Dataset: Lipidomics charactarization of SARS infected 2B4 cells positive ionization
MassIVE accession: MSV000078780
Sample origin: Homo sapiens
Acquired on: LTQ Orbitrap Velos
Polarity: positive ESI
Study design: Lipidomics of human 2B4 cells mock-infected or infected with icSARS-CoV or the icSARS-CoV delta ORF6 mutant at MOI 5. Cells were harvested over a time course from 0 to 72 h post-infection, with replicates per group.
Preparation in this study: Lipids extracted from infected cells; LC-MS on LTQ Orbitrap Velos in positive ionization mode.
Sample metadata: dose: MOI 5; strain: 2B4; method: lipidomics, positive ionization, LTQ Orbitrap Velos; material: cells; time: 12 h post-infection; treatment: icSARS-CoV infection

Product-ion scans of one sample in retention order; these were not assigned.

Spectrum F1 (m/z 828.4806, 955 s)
[811.4077 ... 100 / 291.1790 ... 61 / 283.0190 ... 57 / 335.1989 ... 35 / 685.2982 ... 22 / 327.0649 ... 19 / 247.1430 ... 17 / 239.0012 ... 11 / 194.9697 ... 11 / 317.2011 ... 10 / 371.0602 ... 10 / 299.1226 ... 9 / 235.0586 ... 8 / 415.0994 ... 7 / 255.0836 ... 6 / 273.1639 ... 6 / 459.1478 ... 6 / 289.1990 ... 6 / 629.5533 ... 6 / 279.0873 ... 5 / 828.4783 ... 5 / 343.1649 ... 5]

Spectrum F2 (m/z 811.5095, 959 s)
[660.4827 ... 100 / 720.4814 ... 58 / 484.3547 ... 55 / 572.4169 ... 46 / 528.3777 ... 42 / 296.1465 ... 39 / 440.3004 ... 30 / 340.1874 ... 28 / 515.2946 ... 28 / 471.2724 ... 28 / 677.4032 ... 25 / 794.5323 ... 24 / 704.4962 ... 24 / 676.4763 ... 21 / 616.4410 ... 20 / 428.2776 ... 19 / 384.2286 ... 18 / 427.2967 ... 17 / 663.3997 ... 16 / 310.1715 ... 16 / 559.2811 ... 14 / 748.4802 ... 13]

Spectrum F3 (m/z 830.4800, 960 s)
[813.4874 ... 100 / 291.1863 ... 53 / 812.4533 ... 51 / 285.0506 ... 49 / 335.2139 ... 31 / 687.3348 ... 19 / 283.0335 ... 19 / 292.1560 ... 16 / 247.1559 ... 15 / 329.0585 ... 14 / 814.4352 ... 12 / 336.2882 ... 10 / 241.0369 ... 10 / 284.0723 ... 10 / 196.9450 ... 9 / 317.2438 ... 9 / 299.1486 ... 9 / 327.0254 ... 8 / 255.1735 ... 7 / 235.0531 ... 7 / 373.0996 ... 7 / 279.1715 ... 6]

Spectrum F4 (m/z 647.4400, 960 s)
[630.4210 ... 100 / 631.4128 ... 71 / 587.4193 ... 54 / 291.1848 ... 32 / 235.0509 ... 20 / 505.2514 ... 20 / 335.1973 ... 17 / 279.0986 ... 9 / 323.0937 ... 5 / 191.0238 ... 5 / 247.1386 ... 5 / 317.2174 ... 4 / 165.0290 ... 3 / 632.0437 ... 3 / 255.0880 ... 3 / 209.0630 ... 3 / 147.0103 ... 3 / 629.4203 ... 3 / 253.0527 ... 2 / 297.1508 ... 2]

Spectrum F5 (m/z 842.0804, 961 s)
[468.0229 ... 100 / 825.0395 ... 46 / 339.9576 ... 30 / 731.3491 ... 5 / 656.5981 ... 3 / 795.5922 ... 3 / 486.0114 ... 3 / 823.7104 ... 2 / 447.2029 ... 2]

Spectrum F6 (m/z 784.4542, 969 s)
[767.4288 ... 100 / 291.1974 ... 79 / 283.0396 ... 72 / 335.2172 ... 42 / 641.3146 ... 31 / 327.0419 ... 23 / 247.1542 ... 18 / 239.0033 ... 13 / 194.9730 ... 13 / 235.0668 ... 10 / 317.2087 ... 10 / 371.1098 ... 9 / 279.1073 ... 8 / 255.0942 ... 7 / 299.1393 ... 7 / 415.1319 ... 7 / 289.1886 ... 6 / 273.1697 ... 6 / 459.1738 ... 5 / 766.5390 ... 5 / 184.0191 ... 5 / 379.1919 ... 5]

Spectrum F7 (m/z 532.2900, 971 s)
[391.2501 ... 100 / 390.2815 ... 86 / 389.3005 ... 28 / 486.3577 ... 5 / 270.2077 ... 3]

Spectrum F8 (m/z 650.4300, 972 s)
[632.4222 ... 100 / 633.4359 ... 63 / 292.2082 ... 33 / 506.2761 ... 28 / 235.0794 ... 27 / 291.2150 ... 27 / 336.2475 ... 20 / 236.0966 ... 15 / 335.2168 ... 14 / 279.0992 ... 12 / 507.2777 ... 11 / 505.2744 ... 10 / 280.1028 ... 8 / 191.0460 ... 8 / 293.2162 ... 7 / 323.1604 ... 6 / 337.2571 ... 6 / 247.1781 ... 5 / 248.1634 ... 5 / 324.1588 ... 5 / 453.2260 ... 5 / 147.0085 ... 5]

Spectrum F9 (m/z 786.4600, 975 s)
[769.4535 ... 100 / 291.1853 ... 58 / 285.0316 ... 46 / 335.2223 ... 32 / 184.0078 ... 29 / 643.3118 ... 23 / 329.0639 ... 18 / 247.1778 ... 14 / 768.5786 ... 14 / 292.2682 ... 13 / 241.0617 ... 10 / 197.0578 ... 9 / 283.0131 ... 9 / 299.1374 ... 7 / 373.0699 ... 7 / 317.2137 ... 7 / 235.1606 ... 7 / 417.2044 ... 6 / 279.2178 ... 6 / 770.6022 ... 6 / 284.0879 ... 5 / 255.1752 ... 5]

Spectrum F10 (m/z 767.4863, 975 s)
[616.4854 ... 100 / 676.5121 ... 57 / 528.4245 ... 55 / 440.3660 ... 53 / 296.1953 ... 51 / 484.3835 ... 47 / 471.3820 ... 37 / 340.2354 ... 36 / 750.5451 ... 28 / 384.2673 ... 27 / 633.4321 ... 26 / 660.5135 ... 24 / 515.4137 ... 22 / 427.3500 ... 21 / 572.4512 ... 21 / 559.4039 ... 21 / 619.4256 ... 20 / 310.2273 ... 19 / 632.4963 ... 19 / 472.3354 ... 19 / 704.4932 ... 18 / 588.4652 ... 15]

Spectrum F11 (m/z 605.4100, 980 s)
[588.4352 ... 100 / 462.2474 ... 16 / 292.2289 ... 10 / 235.0849 ... 9 / 336.2389 ... 8 / 461.2581 ... 7 / 291.2205 ... 7 / 587.4629 ... 6 / 236.1032 ... 5 / 335.2355 ... 4 / 589.0562 ... 3 / 279.0934 ... 3 / 280.1237 ... 3 / 209.0905 ... 3 / 247.1779 ... 2]

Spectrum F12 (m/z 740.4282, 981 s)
[723.4040 ... 100 / 291.1689 ... 73 / 283.0029 ... 59 / 597.2339 ... 41 / 335.1863 ... 38 / 327.0343 ... 20 / 247.1299 ... 16 / 194.9661 ... 15 / 238.9588 ... 13 / 150.9230 ... 11 / 722.5406 ... 9 / 371.0848 ... 8 / 317.1770 ... 7 / 599.4917 ... 7 / 299.1160 ... 7 / 279.0858 ... 7 / 255.0849 ... 7 / 235.0367 ... 7 / 415.0830 ... 7 / 209.0174 ... 6 / 379.2182 ... 5 / 705.4294 ... 5]

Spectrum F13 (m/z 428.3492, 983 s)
[354.9906 ... 100 / 299.0155 ... 85 / 410.2112 ... 46 / 411.1868 ... 44 / 397.2401 ... 22 / 382.2207 ... 15 / 341.0125 ... 14 / 318.8652 ... 13 / 242.9848 ... 12 / 392.3428 ... 9 / 393.2079 ... 9 / 419.7716 ... 8 / 210.1323 ... 8 / 271.1429 ... 8 / 285.1252 ... 7 / 372.1635 ... 6 / 309.3111 ... 5 / 365.0686 ... 4 / 340.2800 ... 3 / 355.7929 ... 3 / 400.3023 ... 3 / 329.3195 ... 3]

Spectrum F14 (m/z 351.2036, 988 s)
[315.1873 ... 100 / 333.2326 ... 51 / 334.2578 ... 26 / 281.0970 ... 13 / 295.1110 ... 13 / 309.1736 ... 5 / 323.1809 ... 4 / 305.2419 ... 3 / 316.1525 ... 2 / 245.2324 ... 2 / 332.3101 ... 2 / 225.1380 ... 2]

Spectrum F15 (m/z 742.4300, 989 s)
[725.4085 ... 100 / 291.1880 ... 60 / 285.0540 ... 47 / 599.2812 ... 36 / 335.1960 ... 32 / 329.0942 ... 15 / 152.9449 ... 14 / 247.1702 ... 12 / 241.0152 ... 9 / 197.0053 ... 9 / 283.0571 ... 8 / 373.2108 ... 8 / 317.2175 ... 8 / 292.1786 ... 8 / 235.0804 ... 7 / 724.7772 ... 7 / 209.0546 ... 7 / 279.1251 ... 6 / 417.0934 ... 6 / 255.1198 ... 5 / 299.2334 ... 5 / 284.0815 ... 5]

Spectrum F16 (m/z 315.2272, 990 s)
[209.0904 ... 100 / 117.0391 ... 88 / 165.0683 ... 71 / 297.2034 ... 71 / 245.1430 ... 69 / 133.0269 ... 59 / 187.0972 ... 25 / 177.1000 ... 24 / 259.1582 ... 18 / 89.0576 ... 18 / 227.1035 ... 16 / 271.1411 ... 15 / 120.9936 ... 13 / 253.1401 ... 13 / 269.1668 ... 13 / 193.0670 ... 11 / 221.1148 ... 9 / 287.2028 ... 9 / 279.1595 ... 6 / 233.2099 ... 5 / 241.0849 ... 5 / 191.1385 ... 5]

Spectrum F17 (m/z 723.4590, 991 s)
[572.3997 ... 100 / 484.3344 ... 57 / 296.1394 ... 54 / 632.4384 ... 48 / 440.3104 ... 47 / 340.1909 ... 40 / 471.3114 ... 39 / 515.2953 ... 38 / 706.4648 ... 37 / 427.2961 ... 29 / 589.3566 ... 24 / 428.2411 ... 23 / 660.4357 ... 23 / 528.3733 ... 22 / 616.4395 ... 21 / 559.3347 ... 21 / 252.1365 ... 20 / 239.0826 ... 20 / 384.2196 ... 20 / 310.1653 ... 19 / 441.2953 ... 18 / 396.2675 ... 17]

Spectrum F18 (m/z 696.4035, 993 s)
[679.3890 ... 100 / 553.2263 ... 68 / 291.1902 ... 63 / 283.0274 ... 54 / 335.2164 ... 35 / 150.9319 ... 29 / 327.0623 ... 20 / 247.1512 ... 13 / 238.9830 ... 13 / 194.9885 ... 13 / 371.0784 ... 11 / 209.0301 ... 10 / 165.0248 ... 8 / 317.2234 ... 7 / 678.3156 ... 7 / 235.0978 ... 7 / 255.0930 ... 7 / 253.0434 ... 6 / 379.1839 ... 5 / 279.0674 ... 5 / 415.1303 ... 5 / 297.0909 ... 5]

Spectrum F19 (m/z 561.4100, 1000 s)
[544.3820 ... 100 / 418.2078 ... 36 / 417.2020 ... 24 / 292.2046 ... 11 / 543.4026 ... 10 / 235.0843 ... 10 / 291.2156 ... 8 / 336.2469 ... 6 / 236.0988 ... 5 / 545.0945 ... 4 / 165.0510 ... 4 / 335.2418 ... 4 / 209.0711 ... 3 / 253.0740 ... 3 / 279.0865 ... 3 / 147.0197 ... 2]

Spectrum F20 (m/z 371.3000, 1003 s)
[354.2083 ... 100 / 228.0733 ... 43 / 227.0788 ... 34 / 353.2782 ... 14 / 315.1229 ... 5 / 355.0219 ... 4]

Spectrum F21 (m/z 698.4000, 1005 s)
[681.3889 ... 100 / 291.1897 ... 54 / 555.2599 ... 50 / 285.0578 ... 43 / 335.2327 ... 26 / 152.9402 ... 26 / 329.0746 ... 17 / 247.1606 ... 12 / 196.9778 ... 8 / 373.0918 ... 8 / 241.0017 ... 8 / 235.0769 ... 7 / 292.1828 ... 7 / 209.0497 ... 7 / 255.1054 ... 6 / 283.0534 ... 6 / 554.3115 ... 6 / 317.2124 ... 6 / 165.0385 ... 5 / 297.1027 ... 5 / 284.0502 ... 5 / 150.9389 ... 5]

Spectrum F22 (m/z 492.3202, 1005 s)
[380.1654 ... 100 / 422.2994 ... 89 / 436.2295 ... 76 / 324.1039 ... 60 / 379.1659 ... 51 / 386.3120 ... 48 / 141.8662 ... 42 / 418.2208 ... 36 / 421.3207 ... 35 / 378.2987 ... 35 / 363.1720 ... 34 / 151.0087 ... 34 / 361.8882 ... 34 / 111.1115 ... 33 / 429.7049 ... 31 / 284.7499 ... 28 / 146.8095 ... 27]

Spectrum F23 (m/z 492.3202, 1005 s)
[475.2763 ... 100 / 436.2262 ... 23 / 474.2275 ... 18 / 421.2849 ... 12 / 422.2818 ... 9 / 483.7337 ... 9 / 435.2477 ... 5 / 475.9388 ... 5 / 457.3477 ... 4 / 456.3026 ... 4 / 377.3053 ... 3 / 432.2920 ... 3 / 446.3292 ... 2 / 419.2963 ... 2 / 484.4171 ... 2]

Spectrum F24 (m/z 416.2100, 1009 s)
[119.0445 ... 100 / 120.0410 ... 59 / 296.0793 ... 28 / 295.0941 ... 16 / 399.2556 ... 12 / 126.9767 ... 9 / 398.2527 ... 9 / 278.0791 ... 7 / 132.9989 ... 6 / 277.0491 ... 5 / 91.0649 ... 4 / 134.0152 ... 4 / 280.1013 ... 4 / 248.0426 ... 3 / 342.1704 ... 3 / 234.0624 ... 3 / 127.9698 ... 3 / 117.0624 ... 3 / 397.2755 ... 3 / 247.1098 ... 2 / 145.0204 ... 2 / 279.1547 ... 2]

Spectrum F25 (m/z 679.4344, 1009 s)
[528.3817 ... 100 / 296.1762 ... 59 / 440.3222 ... 58 / 471.3431 ... 41 / 588.4265 ... 40 / 515.3430 ... 40 / 662.4478 ... 38 / 340.2074 ... 35 / 427.3210 ... 34 / 384.2609 ... 25 / 239.1238 ... 23 / 545.3185 ... 23 / 616.4230 ... 22 / 396.2821 ... 21 / 484.3577 ... 19 / 572.4370 ... 19 / 252.1448 ... 19 / 603.4188 ... 16 / 283.1447 ... 16 / 383.2665 ... 15 / 441.3229 ... 15 / 310.1956 ... 14]

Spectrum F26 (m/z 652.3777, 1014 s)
[509.2303 ... 100 / 635.3832 ... 81 / 291.2019 ... 46 / 283.0516 ... 42 / 150.9873 ... 38 / 335.2197 ... 31 / 327.0829 ... 18 / 209.0510 ... 15 / 259.1310 ... 14 / 634.4777 ... 13 / 165.0266 ... 10 / 195.0131 ... 10 / 239.0005 ... 10 / 247.1893 ... 10 / 184.0367 ... 10 / 597.3765 ... 8 / 253.1214 ... 7 / 297.0857 ... 6 / 233.1059 ... 6 / 235.1093 ... 6 / 467.3555 ... 5 / 379.2589 ... 5]

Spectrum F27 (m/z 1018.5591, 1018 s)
[833.5527 ... 100 / 1001.6365 ... 90 / 777.5277 ... 73 / 549.3497 ... 66 / 1000.6408 ... 41 / 493.3559 ... 40 / 999.8813 ... 21 / 983.5175 ... 21 / 974.4829 ... 19 / 815.3739 ... 17 / 1006.9367 ... 17 / 972.4194 ... 15 / 1002.9785 ... 15 / 758.6415 ... 15 / 895.5721 ... 12 / 787.7664 ... 11 / 692.9510 ... 10 / 933.7108 ... 10 / 1003.7180 ... 9 / 958.5864 ... 9 / 945.4621 ... 9 / 973.7642 ... 8]

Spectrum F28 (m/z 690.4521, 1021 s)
[672.3416 ... 100 / 673.3624 ... 64 / 587.4139 ... 58 / 617.4395 ... 35 / 655.4135 ... 31 / 184.0579 ... 22 / 599.4205 ... 18 / 654.5184 ... 14 / 549.4491 ... 13 / 634.4824 ... 13 / 637.4435 ... 12 / 630.4846 ... 12 / 660.6974 ... 11 / 561.1789 ... 10 / 447.3261 ... 10 / 662.4023 ... 10 / 644.5304 ... 10 / 556.3627 ... 8 / 635.4401 ... 8 / 543.3907 ... 8 / 437.2737 ... 8 / 584.4503 ... 8]

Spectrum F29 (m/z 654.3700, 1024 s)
[511.2272 ... 100 / 637.3620 ... 87 / 636.3889 ... 68 / 291.2034 ... 65 / 510.2312 ... 56 / 285.0523 ... 45 / 335.2301 ... 44 / 597.3633 ... 36 / 152.9484 ... 33 / 150.9681 ... 28 / 283.0582 ... 26 / 292.1966 ... 25 / 509.2314 ... 22 / 336.2417 ... 20 / 598.3629 ... 19 / 259.1242 ... 19 / 209.0495 ... 19 / 329.0897 ... 18 / 233.1097 ... 18 / 284.0593 ... 15 / 165.0407 ... 14 / 247.1820 ... 13]

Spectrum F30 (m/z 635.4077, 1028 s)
[484.3218 ... 100 / 471.2996 ... 77 / 618.3964 ... 60 / 296.1322 ... 53 / 340.1835 ... 46 / 441.3221 ... 39 / 544.3582 ... 33 / 559.3087 ... 33 / 427.2851 ... 31 / 572.3414 ... 30 / 396.2572 ... 27 / 501.2883 ... 23 / 252.0973 ... 21 / 310.1570 ... 21 / 440.3065 ... 20 / 239.0679 ... 19 / 383.2268 ... 18 / 528.3357 ... 17 / 617.4214 ... 16 / 529.4223 ... 13 / 312.1459 ... 13 / 500.3554 ... 12]

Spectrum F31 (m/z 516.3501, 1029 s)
[373.1879 ... 100 / 499.3356 ... 58 / 500.3419 ... 47 / 374.1913 ... 42 / 209.0883 ... 9 / 235.0913 ... 9 / 335.2598 ... 9 / 291.2322 ... 7 / 336.2599 ... 4 / 165.0782 ... 4 / 279.1208 ... 4 / 292.2256 ... 3 / 210.0829 ... 3 / 191.0557 ... 2 / 253.1027 ... 2 / 516.3512 ... 2 / 297.1238 ... 2 / 147.0648 ... 2]

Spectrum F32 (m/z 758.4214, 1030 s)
[741.4043 ... 100 / 493.2445 ... 97 / 183.9882 ... 18 / 740.7786 ... 14 / 573.3170 ... 13 / 289.1517 ... 5 / 742.0636 ... 4 / 529.3854 ... 4 / 340.0250 ... 3 / 723.4880 ... 3 / 494.0073 ... 2]

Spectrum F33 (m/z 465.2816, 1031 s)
[437.2515 ... 100 / 447.2829 ... 20 / 353.2172 ... 12 / 391.2585 ... 10 / 409.2008 ... 6 / 237.0847 ... 6 / 419.2207 ... 6 / 167.0719 ... 3 / 363.1913 ... 3 / 255.1694 ... 3 / 429.3248 ... 3 / 193.0602 ... 2 / 283.1136 ... 2 / 111.1239 ... 2]

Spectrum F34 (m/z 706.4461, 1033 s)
[689.4611 ... 100 / 671.4392 ... 22 / 184.0092 ... 15 / 688.4962 ... 13 / 305.2131 ... 11 / 637.4413 ... 10 / 655.4066 ... 9 / 235.0863 ... 9 / 633.3651 ... 7 / 349.2427 ... 7 / 615.3455 ... 6 / 549.3234 ... 5 / 291.1693 ... 4 / 279.1033 ... 4 / 335.3010 ... 3 / 599.3634 ... 3 / 323.1308 ... 3 / 261.1989 ... 2 / 646.4700 ... 2 / 670.5267 ... 2]

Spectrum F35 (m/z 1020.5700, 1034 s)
[779.4161 ... 100 / 835.4707 ... 71 / 778.4366 ... 47 / 1003.6399 ... 39 / 550.3410 ... 34 / 494.2661 ... 32 / 834.5580 ... 27 / 551.4050 ... 20 / 495.3058 ... 17 / 493.2177 ... 16 / 549.3207 ... 12 / 1002.5661 ... 12 / 777.5740 ... 9 / 265.2181 ... 8 / 833.6844 ... 6 / 266.2009 ... 6 / 985.5769 ... 6 / 780.0947 ... 5 / 935.5015 ... 3 / 794.5605 ... 2 / 957.7689 ... 2]

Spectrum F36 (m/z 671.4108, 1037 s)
[615.3473 ... 100 / 379.2103 ... 20 / 653.3563 ... 14 / 237.0311 ... 8 / 633.3521 ... 8 / 654.2151 ... 7 / 635.4430 ... 7 / 293.1165 ... 7 / 323.1208 ... 7 / 395.1926 ... 5 / 559.2791 ... 5 / 347.2261 ... 4 / 259.1099 ... 4 / 453.2259 ... 3 / 616.0123 ... 3 / 219.1105 ... 3 / 641.3242 ... 2 / 277.1831 ... 2]

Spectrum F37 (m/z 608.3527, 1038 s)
[465.1579 ... 100 / 591.3517 ... 42 / 283.0557 ... 28 / 291.2130 ... 27 / 150.9558 ... 21 / 335.2153 ... 11 / 165.0248 ... 10 / 209.0602 ... 9 / 552.3314 ... 7 / 327.0709 ... 7 / 253.0810 ... 6 / 239.0156 ... 6 / 194.9807 ... 5 / 590.5429 ... 4 / 247.1622 ... 4 / 465.7805 ... 3 / 235.0898 ... 3 / 551.3111 ... 3 / 297.0704 ... 3 / 371.0752 ... 2 / 341.1346 ... 2]

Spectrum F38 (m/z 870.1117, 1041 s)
[496.0472 ... 100 / 853.1114 ... 20 / 339.9540 ... 15 / 514.0527 ... 7]

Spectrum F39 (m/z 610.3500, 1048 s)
[467.1721 ... 100 / 593.3350 ... 54 / 285.0446 ... 29 / 291.1993 ... 28 / 152.9693 ... 23 / 466.1972 ... 16 / 335.2255 ... 13 / 165.0288 ... 11 / 592.3497 ... 11 / 209.0508 ... 10 / 329.0893 ... 7 / 253.0704 ... 7 / 465.0949 ... 6 / 150.9647 ... 6 / 467.7980 ... 5 / 292.1909 ... 5 / 241.0303 ... 5 / 355.0632 ... 5 / 283.0401 ... 5 / 196.9882 ... 4 / 247.1476 ... 4 / 284.0539 ... 4]

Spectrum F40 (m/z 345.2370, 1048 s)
[245.1319 ... 100 / 327.2088 ... 48 / 313.1901 ... 17 / 315.2029 ... 15 / 233.0659 ... 13 / 289.1282 ... 13 / 326.3336 ... 5 / 299.2016 ... 4 / 328.1924 ... 3 / 309.2015 ... 3 / 317.3065 ... 3 / 261.1107 ... 3]

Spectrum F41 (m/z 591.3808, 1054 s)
[440.3135 ... 100 / 427.2932 ... 54 / 296.1647 ... 52 / 515.3751 ... 47 / 574.4077 ... 43 / 485.3472 ... 28 / 528.3421 ... 24 / 500.3613 ... 20 / 239.1055 ... 19 / 383.2669 ... 19 / 457.2771 ... 18 / 334.1915 ... 16 / 484.3928 ... 12 / 252.1408 ... 11 / 471.2970 ... 11 / 443.2688 ... 11 / 283.1409 ... 10 / 573.3951 ... 10 / 208.1006 ... 9 / 396.2792 ... 9 / 380.2567 ... 9 / 410.2794 ... 9]

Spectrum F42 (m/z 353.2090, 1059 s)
[297.1452 ... 100 / 335.2543 ... 52 / 353.2051 ... 26 / 336.2692 ... 16 / 269.1111 ... 16 / 241.0703 ... 12 / 283.1209 ... 9 / 315.2138 ... 8 / 325.2096 ... 8 / 317.2567 ... 4 / 227.0959 ... 4 / 213.0208 ... 4 / 175.0803 ... 4 / 334.2974 ... 4 / 311.1877 ... 4 / 309.2112 ... 3 / 279.1520 ... 3 / 191.0657 ... 3 / 307.2934 ... 3 / 296.2458 ... 2 / 316.2078 ... 2 / 215.0666 ... 2]

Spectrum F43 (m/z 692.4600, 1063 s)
[619.2899 ... 100 / 675.4328 ... 93 / 601.3694 ... 34 / 563.3398 ... 31 / 674.3936 ... 30 / 657.4323 ... 23 / 184.0253 ... 21 / 291.2259 ... 12 / 632.4150 ... 8 / 545.3460 ... 7 / 549.2468 ... 7 / 581.2422 ... 5 / 578.2682 ... 5 / 235.1379 ... 5 / 600.4163 ... 5 / 335.2697 ... 5 / 507.3297 ... 4 / 586.3569 ... 4 / 676.4929 ... 3 / 656.4111 ... 3 / 493.3653 ... 3 / 323.1880 ... 3]

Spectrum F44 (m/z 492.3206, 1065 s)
[475.3260 ... 100 / 474.2997 ... 22 / 436.2407 ... 20 / 419.2447 ... 10 / 351.2489 ... 7 / 457.2761 ... 6 / 483.9072 ... 5 / 421.2956 ... 4 / 435.2847 ... 4 / 403.2916 ... 4 / 446.3100 ... 3 / 422.2930 ... 2 / 418.2743 ... 2 / 456.3585 ... 2 / 363.1623 ... 2]

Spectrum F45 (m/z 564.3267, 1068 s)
[421.1055 ... 100 / 547.3085 ... 25 / 150.9202 ... 12 / 283.0345 ... 9 / 209.0375 ... 9 / 291.1883 ... 6 / 335.2021 ... 5 / 421.7079 ... 4 / 327.0806 ... 3 / 239.0038 ... 3 / 165.0318 ... 3 / 546.4230 ... 2 / 194.9733 ... 2 / 297.1222 ... 2]

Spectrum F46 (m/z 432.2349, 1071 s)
[415.2020 ... 100 / 414.2707 ... 35 / 416.0861 ... 18 / 361.2286 ... 13 / 397.2842 ... 8 / 288.3100 ... 7 / 413.4442 ... 7 / 376.2245 ... 6 / 322.9141 ... 6 / 362.1837 ... 5 / 321.0295 ... 5 / 316.3266 ... 5 / 377.2014 ... 4 / 317.2517 ... 4 / 386.2622 ... 4 / 350.3604 ... 4 / 396.3312 ... 3 / 129.0310 ... 3 / 299.3110 ... 3 / 375.2161 ... 2 / 344.0744 ... 2 / 330.2569 ... 2]

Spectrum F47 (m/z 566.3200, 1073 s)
[423.0989 ... 100 / 549.2050 ... 29 / 152.9156 ... 12 / 285.0064 ... 9 / 209.0187 ... 8 / 422.1493 ... 7 / 291.1744 ... 6 / 335.1985 ... 5 / 329.0488 ... 3 / 165.0020 ... 3 / 240.9693 ... 2 / 297.0555 ... 2]

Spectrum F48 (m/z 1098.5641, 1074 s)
[703.3920 ... 100 / 987.5292 ... 91 / 569.2855 ... 14 / 853.5167 ... 13 / 419.1921 ... 10 / 813.3788 ... 5 / 947.5380 ... 4 / 1080.4196 ... 2 / 988.4650 ... 2]

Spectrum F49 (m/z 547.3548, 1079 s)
[471.3186 ... 100 / 441.3415 ... 77 / 530.3864 ... 52 / 396.3097 ... 42 / 484.3288 ... 32 / 378.2217 ... 28 / 383.2974 ... 27 / 424.3088 ... 19 / 413.2690 ... 17 / 427.2579 ... 12 / 366.2601 ... 12 / 399.2366 ... 12 / 339.1939 ... 11 / 440.4079 ... 9 / 352.2452 ... 9 / 290.1809 ... 8 / 456.3411 ... 8 / 371.2589 ... 7 / 529.3734 ... 7 / 353.2727 ... 7 / 252.1371 ... 6 / 455.3103 ... 5]

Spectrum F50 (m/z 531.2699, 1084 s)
[389.3018 ... 100 / 390.2915 ... 83 / 513.3495 ... 70 / 387.2057 ... 52 / 411.1544 ... 34 / 235.1062 ... 24 / 514.3658 ... 24 / 307.0915 ... 24 / 397.2008 ... 18 / 373.1681 ... 15 / 388.2198 ... 13 / 512.3787 ... 13 / 119.0418 ... 12 / 243.0606 ... 11 / 133.0060 ... 10 / 335.2233 ... 7 / 291.2032 ... 7 / 279.0922 ... 7 / 117.0132 ... 6 / 209.0739 ... 5 / 261.0916 ... 4 / 161.0540 ... 4]

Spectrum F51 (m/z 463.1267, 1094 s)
[445.2592 ... 100 / 407.1798 ... 71 / 389.1648 ... 67 / 417.3060 ... 42 / 431.3026 ... 39 / 427.2724 ... 32 / 446.1826 ... 31 / 435.3137 ... 30 / 420.2208 ... 29 / 381.2245 ... 23 / 363.2719 ... 15 / 196.9787 ... 14 / 393.2377 ... 13 / 406.2899 ... 13 / 444.2991 ... 13 / 419.2937 ... 12 / 375.3087 ... 11 / 416.3393 ... 11 / 361.2430 ... 10 / 390.1827 ... 10 / 403.2726 ... 9 / 425.2328 ... 9]

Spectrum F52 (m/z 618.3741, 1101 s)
[601.4092 ... 100 / 531.3236 ... 26 / 600.4213 ... 26 / 573.4011 ... 10 / 583.3876 ... 9 / 291.1392 ... 8 / 599.8176 ... 7 / 433.1894 ... 7 / 335.2592 ... 7 / 235.0573 ... 6 / 305.1885 ... 5 / 382.2721 ... 5 / 574.3929 ... 5 / 588.4200 ... 5 / 582.4517 ... 5 / 575.4453 ... 5 / 461.2655 ... 5 / 492.3620 ... 4 / 370.2271 ... 4 / 336.1537 ... 4 / 475.3296 ... 4 / 289.2059 ... 4]

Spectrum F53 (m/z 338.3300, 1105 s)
[321.2903 ... 100 / 320.2845 ... 81 / 303.2726 ... 34 / 302.2747 ... 33 / 282.1782 ... 12 / 323.1519 ... 5 / 281.1870 ... 4 / 241.1962 ... 4 / 227.1783 ... 3 / 240.1801 ... 3 / 319.3018 ... 3 / 226.1698 ... 3 / 213.1479 ... 3 / 239.1820 ... 3 / 199.2350 ... 3 / 255.2209 ... 3 / 301.2745 ... 2 / 253.3095 ... 2 / 267.2356 ... 2 / 278.2585 ... 2 / 236.1946 ... 2 / 212.2324 ... 2]

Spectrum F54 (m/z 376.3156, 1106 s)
[316.1710 ... 100 / 305.1449 ... 66 / 358.2089 ... 49 / 359.1739 ... 37 / 315.2441 ... 30 / 245.0832 ... 26 / 306.1868 ... 22 / 357.2318 ... 13 / 87.0744 ... 12 / 360.0585 ... 11 / 320.1346 ... 11 / 348.3293 ... 11 / 289.2788 ... 8 / 340.3181 ... 7 / 330.2421 ... 6 / 246.0964 ... 6 / 88.0751 ... 5 / 341.2714 ... 5 / 302.2182 ... 5 / 319.2108 ... 5 / 259.1418 ... 4 / 256.1354 ... 4]

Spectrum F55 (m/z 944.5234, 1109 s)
[927.6312 ... 100 / 833.5275 ... 98 / 703.4722 ... 71 / 793.4655 ... 70 / 549.4202 ... 61 / 926.4147 ... 43 / 684.4319 ... 37 / 888.4237 ... 17 / 815.8683 ... 15 / 826.4984 ... 15 / 909.4925 ... 14 / 741.5373 ... 13 / 884.6614 ... 12 / 291.1006 ... 11 / 569.2859 ... 10 / 843.5394 ... 10 / 696.5461 ... 9 / 293.1936 ... 9 / 285.1208 ... 9 / 811.4279 ... 9 / 868.5344 ... 9 / 419.3536 ... 9]

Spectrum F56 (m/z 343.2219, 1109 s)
[325.2000 ... 100 / 315.1930 ... 89 / 287.1123 ... 42 / 307.2149 ... 18 / 297.2613 ... 12 / 327.0808 ... 10 / 259.1687 ... 8 / 326.2837 ... 8 / 301.2110 ... 7 / 269.1691 ... 6 / 316.2099 ... 6 / 286.2733 ... 6 / 240.2605 ... 6 / 223.1571 ... 6 / 233.1971 ... 6 / 273.2245 ... 5 / 283.1979 ... 5 / 231.1341 ... 5 / 285.1857 ... 4 / 245.2229 ... 4 / 311.1657 ... 4 / 229.1539 ... 4]

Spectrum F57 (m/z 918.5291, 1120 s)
[883.5883 ... 100 / 900.4824 ... 95 / 782.6336 ... 89 / 901.4899 ... 84 / 831.6245 ... 36 / 341.3632 ... 28 / 827.5146 ... 27 / 833.3281 ... 24 / 273.2489 ... 24 / 882.6178 ... 22 / 602.3941 ... 21 / 658.5081 ... 21 / 845.5256 ... 19 / 798.5366 ... 18 / 875.6926 ... 17 / 610.3101 ... 16 / 874.5435 ... 15 / 640.6859 ... 14 / 828.3795 ... 13 / 550.2897 ... 12 / 675.5847 ... 12 / 818.2096 ... 12]

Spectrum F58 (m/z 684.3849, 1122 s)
[667.3895 ... 100 / 573.3387 ... 21 / 666.4958 ... 11 / 184.0176 ... 10 / 429.0925 ... 8 / 419.2085 ... 6 / 493.3796 ... 3 / 625.5162 ... 2]

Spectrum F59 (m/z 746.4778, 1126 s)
[617.3406 ... 100 / 605.5630 ... 78 / 711.4708 ... 54 / 655.3973 ... 49 / 184.0141 ... 48 / 599.3201 ... 42 / 673.2694 ... 35 / 729.5298 ... 30 / 728.3713 ... 12 / 561.3580 ... 9 / 685.5314 ... 6 / 703.5336 ... 5 / 291.1863 ... 4 / 543.3536 ... 3 / 730.8632 ... 3 / 491.3987 ... 3 / 547.4120 ... 3 / 615.9614 ... 3 / 700.6802 ... 2 / 177.1393 ... 2 / 335.2780 ... 2 / 678.5665 ... 2]

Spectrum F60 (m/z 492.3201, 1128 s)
[475.2879 ... 100 / 436.2391 ... 29 / 474.2617 ... 26 / 456.4189 ... 10 / 403.1823 ... 10 / 419.2177 ... 10 / 475.9283 ... 8 / 435.1964 ... 7 / 457.2829 ... 5 / 422.2506 ... 5 / 484.0788 ... 4 / 455.4419 ... 3 / 421.2917 ... 3 / 418.2323 ... 3 / 401.2754 ... 2 / 483.2046 ... 2 / 380.2036 ... 2 / 363.2285 ... 2 / 385.3970 ... 2]

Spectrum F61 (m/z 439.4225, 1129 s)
[403.2909 ... 100 / 422.3372 ... 99 / 421.2931 ... 29 / 352.3153 ... 23 / 383.1976 ... 17 / 369.1700 ... 12 / 404.2694 ... 9 / 351.1982 ... 7 / 315.1465 ... 7 / 239.1198 ... 6 / 365.2618 ... 6 / 240.1001 ... 5 / 411.2863 ... 5 / 327.2073 ... 5 / 376.3221 ... 5 / 355.2897 ... 4 / 393.2485 ... 4 / 250.1415 ... 4 / 395.3176 ... 3 / 371.1834 ... 3 / 361.2011 ... 3 / 401.3536 ... 3]

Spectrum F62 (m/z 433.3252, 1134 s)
[333.2102 ... 100 / 363.2190 ... 66 / 433.3259 ... 49 / 415.3072 ... 28 / 403.3105 ... 20 / 333.8300 ... 4 / 363.8363 ... 3 / 345.2005 ... 3]

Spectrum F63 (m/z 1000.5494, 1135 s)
[549.3074 ... 100 / 741.3903 ... 49 / 759.3880 ... 45 / 833.4608 ... 43 / 965.5355 ... 26 / 475.1901 ... 19 / 793.3856 ... 12 / 569.2842 ... 12 / 457.2556 ... 8 / 265.0975 ... 6 / 964.6459 ... 5 / 327.1859 ... 4 / 760.0235 ... 4 / 983.7064 ... 3 / 550.3322 ... 3 / 982.5109 ... 2]
